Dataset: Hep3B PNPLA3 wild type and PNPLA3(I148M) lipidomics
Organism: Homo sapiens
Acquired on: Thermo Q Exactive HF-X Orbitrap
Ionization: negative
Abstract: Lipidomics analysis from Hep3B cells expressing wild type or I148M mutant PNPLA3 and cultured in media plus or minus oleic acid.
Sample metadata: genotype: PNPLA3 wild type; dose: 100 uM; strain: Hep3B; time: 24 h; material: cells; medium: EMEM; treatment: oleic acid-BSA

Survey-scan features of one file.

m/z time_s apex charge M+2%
1563.1309 702 1.3e5 - -
734.5350 702 1.1e5 - -
705.5267 702 9.5e4 - -
964.5513 702 8.7e4 - -
831.6468 702 7.9e4 - -
207.0883 702 5.1e4 - -
795.5901 703 1.4e5 - -
804.2077 703 1.2e5 - -
791.0818 703 1.1e5 - -
1529.1452 703 1.0e5 - -
426.4034 703 7.8e4 - -
242.1758 703 4.4e4 - -
1582.1851 704 1.8e5 1 -
1555.1649 704 1.3e5 1 -
798.0074 704 1.2e5 - -
1561.1202 704 9.1e4 - -
787.5718 704 8.9e4 - -
798.1853 704 7.7e4 - -
1535.1024 704 5.4e4 - -
1550.2127 705 2.8e5 1 43
933.5794 705 2.2e5 1 -
1544.1696 705 1.8e5 - -
927.5621 705 1.8e5 1 -
797.2010 705 1.3e5 - -
1564.1352 705 1.1e5 - -
1517.1343 705 1.0e5 1 -
758.5795 705 8.9e4 - -
1325.7930 705 7.6e4 - -
1589.1470 705 6.2e4 1 -
849.6185 705 5.7e4 - -
1103.2707 705 5.0e4 - -
911.5823 706 1.1e5 - -
1530.1521 706 6.2e4 - -
1581.1803 706 2.1e5 - -
823.5494 706 1.5e5 - -
1612.1503 706 1.1e5 - -
860.5501 706 7.2e4 - -
1557.1776 706 4.6e4 - -
1543.1632 707 2.0e5 - -
958.5338 707 9.0e4 - -
